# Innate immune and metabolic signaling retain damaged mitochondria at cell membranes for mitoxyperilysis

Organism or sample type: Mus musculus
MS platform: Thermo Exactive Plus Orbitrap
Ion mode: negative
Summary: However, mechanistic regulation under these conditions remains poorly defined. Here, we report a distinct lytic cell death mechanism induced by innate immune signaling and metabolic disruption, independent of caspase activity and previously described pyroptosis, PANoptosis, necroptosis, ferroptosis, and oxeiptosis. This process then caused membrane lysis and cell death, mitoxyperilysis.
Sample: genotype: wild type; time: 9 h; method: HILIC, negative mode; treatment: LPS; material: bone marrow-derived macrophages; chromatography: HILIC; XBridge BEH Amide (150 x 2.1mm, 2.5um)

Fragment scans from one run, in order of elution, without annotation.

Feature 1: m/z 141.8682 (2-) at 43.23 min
mz & Abund \\
159.8788 & 30 \\
157.0958 & 2 \\
152.2261 & 2 \\
141.8682 & 100 \\
138.5208 & 2 \\
129.6071 & 2 \\
125.5139 & 2 \\
115.5225 & 2 \\
113.0319 & 1 \\
99.9257 & 3 \\
91.4126 & 2 \\
91.0267 & 2 \\
69.2555 & 2 \\
60.0215 & 2 \\
60.0166 & 9 \\
59.0133 & 9 \\
51.1790 & 1 \\

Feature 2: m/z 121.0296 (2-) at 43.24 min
mz & Abund \\
128.3572 & 1 \\
123.8041 & 2 \\
121.0296 & 100 \\
117.8399 & 2 \\
114.7922 & 2 \\
105.2499 & 2 \\
103.6319 & 1 \\
101.8078 & 2 \\
96.9775 & 2 \\
93.0347 & 3 \\
91.6334 & 2 \\
79.1946 & 2 \\
78.9666 & 4 \\
72.4247 & 2 \\
53.0416 & 1 \\

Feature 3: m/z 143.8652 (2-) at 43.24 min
mz & Abund \\
161.8761 & 25 \\
157.0139 & 3 \\
143.8653 & 100 \\
139.9552 & 3 \\
131.7705 & 3 \\
131.1110 & 3 \\
129.5217 & 3 \\
126.0563 & 11 \\
116.5587 & 3 \\
113.7946 & 3 \\
112.7401 & 3 \\
112.3879 & 3 \\
108.3742 & 3 \\
100.0769 & 5 \\
96.1952 & 3 \\
92.6044 & 3 \\
92.0262 & 3 \\
86.8986 & 3 \\
82.7522 & 2 \\
72.1187 & 3 \\
71.2162 & 3 \\
56.3813 & 3 \\

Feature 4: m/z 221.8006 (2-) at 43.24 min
mz & Abund \\
221.8006 & 14 \\
123.9022 & 100 \\

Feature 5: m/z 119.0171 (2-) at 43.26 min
mz & Abund \\
137.0277 & 2 \\
119.0171 & 100 \\
117.0014 & 3 \\
101.0065 & 4 \\
94.9806 & 12 \\
76.9698 & 37 \\
60.9746 & 3 \\

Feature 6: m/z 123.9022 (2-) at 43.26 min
mz & Abund \\
124.0405 & 1 \\
123.9022 & 100 \\

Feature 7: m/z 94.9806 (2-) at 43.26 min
mz & Abund \\
94.9806 & 54 \\
76.9698 & 100 \\

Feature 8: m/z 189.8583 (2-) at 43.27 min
mz & Abund \\
189.8584 & 5 \\
161.8760 & 31 \\
143.8652 & 100 \\
61.9879 & 24 \\

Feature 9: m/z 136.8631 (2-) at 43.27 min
mz & Abund \\
136.8630 & 100 \\
119.0169 & 1 \\
95.0502 & 1 \\
94.9806 & 3 \\
93.0345 & 3 \\
92.9770 & 6 \\
91.6322 & 1 \\
59.0133 & 7 \\

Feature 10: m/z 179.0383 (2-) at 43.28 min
mz & Abund \\
141.1079 & 24 \\
137.2423 & 29 \\
135.0455 & 100 \\
107.0617 & 29 \\
88.3419 & 23 \\
84.7004 & 25 \\
80.6039 & 24 \\
74.7916 & 20 \\
70.3641 & 20 \\
68.5536 & 25 \\
60.3538 & 20 \\
57.4884 & 22 \\
56.5375 & 20 \\
55.2946 & 21 \\
50.7063 & 18 \\

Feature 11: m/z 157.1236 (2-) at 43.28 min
mz & Abund \\
158.7690 & 1 \\
157.1236 & 100 \\
142.8914 & 2 \\
141.8908 & 2 \\
139.0765 & 3 \\
126.3996 & 1 \\
124.5124 & 1 \\
123.0872 & 1 \\
113.0972 & 5 \\
113.0607 & 2 \\
112.9226 & 15 \\
109.4412 & 1 \\
109.2007 & 1 \\
101.2924 & 1 \\
97.0659 & 4 \\
87.0974 & 1 \\
87.0127 & 1 \\
82.3117 & 1 \\
76.1042 & 1 \\
69.1704 & 1 \\
59.0133 & 5 \\
57.9752 & 2 \\

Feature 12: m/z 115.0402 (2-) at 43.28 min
mz & Abund \\
115.0402 & 76 \\
100.3992 & 4 \\
97.0296 & 11 \\
75.1776 & 5 \\
71.0499 & 100 \\
63.0679 & 4 \\
59.0133 & 20 \\

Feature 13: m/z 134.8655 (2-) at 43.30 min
mz & Abund \\
134.8655 & 100 \\
61.6497 & 1 \\

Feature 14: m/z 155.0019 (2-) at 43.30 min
mz & Abund \\
172.9588 & 45 \\
159.6162 & 23 \\
139.8923 & 100 \\
113.0608 & 48 \\
95.0502 & 27 \\
78.9588 & 28 \\
78.1878 & 20 \\
70.0986 & 21 \\
69.4871 & 20 \\
64.1834 & 20 \\
63.4583 & 21 \\
59.0132 & 21 \\
57.9752 & 25 \\
54.3494 & 19 \\

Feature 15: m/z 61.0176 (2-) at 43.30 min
mz & Abund \\
61.0176 & 100 \\
60.9926 & 1 \\

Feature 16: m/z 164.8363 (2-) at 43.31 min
mz & Abund \\
172.0652 & 1 \\
164.8362 & 100 \\
157.9396 & 1 \\
157.8908 & 1 \\
149.0097 & 1 \\
133.6611 & 1 \\
122.7978 & 1 \\
121.0294 & 1 \\
107.9341 & 1 \\
91.6333 & 1 \\
87.9956 & 1 \\
83.6129 & 1 \\
77.6695 & 1 \\
56.6555 & 1 \\
52.6749 & 1 \\

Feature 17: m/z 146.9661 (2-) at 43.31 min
mz & Abund \\
61.9879 & 100 \\

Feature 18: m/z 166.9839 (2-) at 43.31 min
mz & Abund \\
184.9945 & 5 \\
166.9839 & 100 \\
148.9733 & 73 \\
138.9526 & 5 \\

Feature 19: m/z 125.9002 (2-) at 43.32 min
mz & Abund \\
126.0562 & 1 \\
125.9288 & 3 \\
125.9000 & 100 \\

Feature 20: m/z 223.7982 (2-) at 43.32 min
mz & Abund \\
223.7984 & 29 \\
126.0562 & 8 \\
125.8999 & 80 \\
123.9022 & 100 \\

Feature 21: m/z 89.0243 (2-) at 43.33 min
mz & Abund \\
100.4531 & 3 \\
97.9023 & 4 \\
94.5514 & 3 \\
94.2091 & 4 \\
89.0243 & 100 \\
83.2823 & 4 \\
79.4647 & 3 \\
72.7778 & 3 \\
69.2848 & 3 \\
66.1637 & 3 \\
65.7844 & 3 \\
61.9300 & 3 \\
59.0133 & 6 \\
57.9026 & 3 \\
57.3903 & 3 \\
53.5904 & 4 \\

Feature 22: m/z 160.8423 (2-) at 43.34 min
mz & Abund \\
160.8423 & 100 \\
145.8907 & 1 \\

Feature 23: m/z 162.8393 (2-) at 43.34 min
mz & Abund \\
162.8393 & 100 \\
119.0503 & 1 \\

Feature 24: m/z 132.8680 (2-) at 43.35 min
mz & Abund \\
132.8680 & 100 \\
115.0036 & 1 \\
71.0134 & 1 \\

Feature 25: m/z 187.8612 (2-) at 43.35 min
mz & Abund \\
187.8614 & 6 \\
159.8789 & 28 \\
141.8682 & 100 \\
61.9879 & 17 \\

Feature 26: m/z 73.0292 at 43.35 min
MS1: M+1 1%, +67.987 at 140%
mz & Abund \\
73.0292 & 100 \\
69.0892 & 1 \\
53.0735 & 1 \\

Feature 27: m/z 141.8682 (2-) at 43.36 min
mz & Abund \\
159.8789 & 30 \\
158.7762 & 2 \\
158.2417 & 2 \\
146.7799 & 2 \\
145.6398 & 2 \\
141.8682 & 100 \\
139.9251 & 2 \\
138.4350 & 2 \\
118.7581 & 2 \\
112.0968 & 2 \\
106.3347 & 2 \\
99.9258 & 4 \\
98.7358 & 2 \\
96.3311 & 2 \\
79.8430 & 2 \\
74.7285 & 2 \\
66.7559 & 1 \\
62.4833 & 2 \\
60.0167 & 12 \\
59.0133 & 16 \\
58.7252 & 2 \\
53.8663 & 1 \\

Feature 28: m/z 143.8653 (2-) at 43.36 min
mz & Abund \\
164.0041 & 3 \\
163.5169 & 3 \\
161.8758 & 29 \\
158.2801 & 3 \\
156.8180 & 3 \\
143.8652 & 100 \\
134.7625 & 3 \\
129.4056 & 2 \\
126.0563 & 10 \\
112.5133 & 2 \\
103.8796 & 2 \\
100.3079 & 3 \\
100.0767 & 3 \\
97.8105 & 2 \\
97.5962 & 3 \\
92.5922 & 2 \\
84.6890 & 2 \\
83.0500 & 3 \\
69.2604 & 3 \\
68.9427 & 2 \\
66.0838 & 2 \\
50.2698 & 2 \\

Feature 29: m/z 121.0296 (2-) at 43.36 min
mz & Abund \\
137.9818 & 1 \\
133.1406 & 1 \\
121.0296 & 100 \\
101.4040 & 1 \\
98.3379 & 1 \\
96.9772 & 2 \\
93.0345 & 6 \\
90.2136 & 2 \\
84.4284 & 2 \\
78.9666 & 3 \\
76.3595 & 1 \\
66.6902 & 1 \\
65.9224 & 1 \\
64.6493 & 1 \\
62.2693 & 1 \\
61.9879 & 1 \\
58.4271 & 1 \\
54.8420 & 1 \\
54.4985 & 1 \\
50.5957 & 1 \\

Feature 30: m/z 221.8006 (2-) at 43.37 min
mz & Abund \\
221.8010 & 11 \\
123.9022 & 100 \\

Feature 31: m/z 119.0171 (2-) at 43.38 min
mz & Abund \\
137.0276 & 2 \\
119.0171 & 100 \\
117.0014 & 3 \\
101.0065 & 4 \\
94.9806 & 14 \\
76.9698 & 37 \\
60.9746 & 3 \\

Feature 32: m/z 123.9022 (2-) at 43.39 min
mz & Abund \\
123.9022 & 100 \\
91.6335 & 1 \\

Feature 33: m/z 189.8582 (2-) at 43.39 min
mz & Abund \\
189.8582 & 5 \\
161.8759 & 27 \\
143.8652 & 100 \\
61.9879 & 20 \\

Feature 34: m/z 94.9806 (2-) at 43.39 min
mz & Abund \\
94.9806 & 55 \\
76.9698 & 100 \\

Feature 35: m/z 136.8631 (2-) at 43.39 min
mz & Abund \\
136.8630 & 100 \\
119.0170 & 1 \\
94.9806 & 5 \\
93.0346 & 3 \\
92.9771 & 7 \\
80.9648 & 1 \\
76.9696 & 1 \\
59.0133 & 8 \\

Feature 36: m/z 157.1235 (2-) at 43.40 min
mz & Abund \\
167.0444 & 1 \\
157.1235 & 100 \\
142.3171 & 1 \\
141.8902 & 2 \\
139.0763 & 2 \\
113.0973 & 3 \\
113.0610 & 2 \\
112.9225 & 18 \\
97.7467 & 1 \\
97.0658 & 6 \\
91.6333 & 2 \\
82.4113 & 1 \\
77.7204 & 1 \\
73.2158 & 1 \\
67.3360 & 1 \\
66.7658 & 1 \\
62.0664 & 1 \\
59.0133 & 3 \\
57.9751 & 2 \\
57.0340 & 2 \\
52.1686 & 1 \\
51.7962 & 1 \\

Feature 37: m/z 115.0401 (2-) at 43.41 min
mz & Abund \\
126.6114 & 5 \\
116.8087 & 5 \\
115.0401 & 68 \\
108.6722 & 5 \\
108.1374 & 5 \\
103.8754 & 5 \\
101.9350 & 5 \\
101.9102 & 5 \\
97.0295 & 21 \\
80.9388 & 5 \\
80.2378 & 5 \\
79.9259 & 5 \\
72.4735 & 5 \\
71.0498 & 100 \\
71.0134 & 6 \\
70.2038 & 5 \\
60.1128 & 5 \\
59.0133 & 13 \\
57.9773 & 5 \\
53.5498 & 5 \\
53.0373 & 5 \\
51.5403 & 5 \\

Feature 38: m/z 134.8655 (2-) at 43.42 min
mz & Abund \\
134.8655 & 100 \\
61.6503 & 1 \\

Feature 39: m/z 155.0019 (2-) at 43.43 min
mz & Abund \\
172.9583 & 24 \\
168.7332 & 16 \\
139.8923 & 100 \\
137.0609 & 20 \\
136.4229 & 19 \\
126.2172 & 18 \\
124.8321 & 17 \\
124.7869 & 17 \\
122.8099 & 17 \\
113.0609 & 73 \\
111.0817 & 18 \\
100.6554 & 15 \\
95.0503 & 20 \\
83.6121 & 17 \\
75.8246 & 17 \\
65.7688 & 19 \\
61.7719 & 17 \\
59.0132 & 33 \\
57.9752 & 16 \\
57.7828 & 15 \\
56.1637 & 15 \\
51.3934 & 15 \\

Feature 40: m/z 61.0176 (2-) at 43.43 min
mz & Abund \\
61.0176 & 100 \\
60.9926 & 1 \\

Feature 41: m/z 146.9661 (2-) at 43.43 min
mz & Abund \\
61.9879 & 100 \\

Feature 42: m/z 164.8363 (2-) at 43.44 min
mz & Abund \\
179.2213 & 1 \\
164.8362 & 100 \\
149.0095 & 2 \\
143.2929 & 1 \\
123.0453 & 1 \\
121.0658 & 1 \\
121.0296 & 1 \\
120.3492 & 1 \\
111.0062 & 1 \\
93.5240 & 1 \\
82.3213 & 1 \\
74.0555 & 1 \\
69.7550 & 1 \\
68.5096 & 1 \\
59.6366 & 1 \\
54.0328 & 1 \\

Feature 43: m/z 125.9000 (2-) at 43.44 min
mz & Abund \\
139.6641 & 1 \\
133.4780 & 1 \\
131.7434 & 1 \\
125.8999 & 100 \\
91.6334 & 1 \\

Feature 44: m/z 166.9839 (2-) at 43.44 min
mz & Abund \\
184.9942 & 6 \\
166.9839 & 100 \\
148.9733 & 90 \\
138.9526 & 7 \\

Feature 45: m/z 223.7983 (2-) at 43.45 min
mz & Abund \\
223.7983 & 26 \\
126.0564 & 7 \\
125.9000 & 85 \\
123.9022 & 100 \\

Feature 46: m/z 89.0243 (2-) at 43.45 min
mz & Abund \\
95.0258 & 4 \\
89.0243 & 100 \\
87.1613 & 5 \\
85.0982 & 4 \\
84.5426 & 5 \\
79.9212 & 4 \\
78.3907 & 4 \\
75.3684 & 4 \\
66.7001 & 4 \\
59.0133 & 8 \\
55.4469 & 3 \\
54.0310 & 3 \\
53.5359 & 3 \\
53.0005 & 3 \\

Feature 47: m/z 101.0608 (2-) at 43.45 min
mz & Abund \\
102.7784 & 3 \\
102.6039 & 2 \\
101.0609 & 100 \\
98.1210 & 3 \\
91.0923 & 3 \\
83.8472 & 2 \\
74.6024 & 2 \\
71.5247 & 2 \\
71.3391 & 2 \\
68.9978 & 5 \\
64.1795 & 2 \\
62.1757 & 2 \\
60.5279 & 2 \\
59.9666 & 2 \\
58.3976 & 2 \\
57.0340 & 18 \\
54.0000 & 2 \\
52.1418 & 2 \\
51.6090 & 2 \\

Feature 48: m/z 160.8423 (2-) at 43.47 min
mz & Abund \\
160.8423 & 100 \\
145.8908 & 1 \\
116.9177 & 1 \\

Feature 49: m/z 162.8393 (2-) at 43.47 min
mz & Abund \\
162.8393 & 100 \\
119.0502 & 1 \\

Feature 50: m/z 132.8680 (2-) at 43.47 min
mz & Abund \\
132.8680 & 100 \\
115.0036 & 1 \\
63.5664 & 1 \\

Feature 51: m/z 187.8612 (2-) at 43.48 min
mz & Abund \\
187.8613 & 4 \\
159.8788 & 27 \\
141.8683 & 100 \\
61.9879 & 15 \\

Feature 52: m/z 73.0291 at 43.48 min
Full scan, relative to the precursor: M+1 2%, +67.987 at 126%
mz & Abund \\
73.0292 & 100 \\
67.0642 & 1 \\
65.9823 & 1 \\

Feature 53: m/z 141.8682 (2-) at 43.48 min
mz & Abund \\
164.9892 & 2 \\
159.8789 & 27 \\
152.0795 & 1 \\
141.8682 & 100 \\
109.9339 & 2 \\
99.9257 & 3 \\
95.6890 & 2 \\
93.6576 & 1 \\
86.9504 & 2 \\
86.7884 & 2 \\
69.0474 & 1 \\
64.9320 & 1 \\
62.8926 & 1 \\
62.2777 & 2 \\
60.6672 & 1 \\
60.0166 & 10 \\
59.9838 & 1 \\
59.0134 & 12 \\
58.8527 & 1 \\
56.1957 & 1 \\

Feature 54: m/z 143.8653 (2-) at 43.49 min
mz & Abund \\
161.8759 & 27 \\
155.3490 & 3 \\
146.7135 & 3 \\
143.8652 & 100 \\
142.2801 & 3 \\
106.5036 & 3 \\
98.1023 & 3 \\
97.4743 & 3 \\
94.8895 & 3 \\
91.6314 & 3 \\
83.0500 & 3 \\
74.0809 & 3 \\
71.6836 & 2 \\
66.5570 & 2 \\
65.1371 & 2 \\
61.4157 & 3 \\
60.4922 & 2 \\
60.3922 & 2 \\
58.3613 & 3 \\
56.8323 & 2 \\
55.9319 & 3 \\

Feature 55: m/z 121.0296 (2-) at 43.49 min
mz & Abund \\
139.7215 & 1 \\
125.2348 & 1 \\
121.0296 & 100 \\
118.8266 & 1 \\
116.1002 & 2 \\
108.8674 & 1 \\
103.0034 & 2 \\
93.0345 & 6 \\
90.7808 & 2 \\
78.9667 & 6 \\
77.7451 & 1 \\
69.1634 & 1 \\
64.4133 & 1 \\
53.7099 & 1 \\
50.2210 & 1 \\

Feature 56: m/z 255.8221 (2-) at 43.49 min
mz & Abund \\
219.8457 & 100 \\

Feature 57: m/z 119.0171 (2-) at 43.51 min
mz & Abund \\
137.0276 & 2 \\
119.0171 & 100 \\
117.0015 & 2 \\
101.0065 & 5 \\
94.9806 & 13 \\
76.9697 & 38 \\
60.9746 & 3 \\

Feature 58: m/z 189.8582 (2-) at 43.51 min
mz & Abund \\
189.8579 & 6 \\
161.8759 & 29 \\
143.8652 & 100 \\
61.9879 & 20 \\

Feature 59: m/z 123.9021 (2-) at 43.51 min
mz & Abund \\
124.0404 & 1 \\
123.9022 & 100 \\

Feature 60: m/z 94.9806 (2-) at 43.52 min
mz & Abund \\
94.9806 & 51 \\
76.9697 & 100 \\

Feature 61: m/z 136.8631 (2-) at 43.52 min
mz & Abund \\
139.1049 & 1 \\
136.8630 & 100 \\
96.9970 & 1 \\
95.0501 & 1 \\
94.9806 & 3 \\
93.0344 & 3 \\
92.9771 & 7 \\
91.6330 & 1 \\
59.0133 & 8 \\

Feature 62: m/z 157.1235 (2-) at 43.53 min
mz & Abund \\
157.1236 & 100 \\
146.8546 & 1 \\
144.1841 & 1 \\
142.8914 & 2 \\
141.8905 & 2 \\
139.0766 & 7 \\
128.8244 & 2 \\
120.8292 & 2 \\
113.0971 & 4 \\
113.0608 & 6 \\
112.9226 & 17 \\
106.9693 & 2 \\
102.6557 & 2 \\
97.0658 & 3 \\
94.8315 & 1 \\
91.6332 & 3 \\
87.7031 & 1 \\
86.4437 & 1 \\
76.4769 & 1 \\
59.0133 & 3 \\
57.9751 & 3 \\
57.7168 & 2 \\

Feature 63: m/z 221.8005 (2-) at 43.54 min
mz & Abund \\
221.8009 & 14 \\
123.9021 & 100 \\
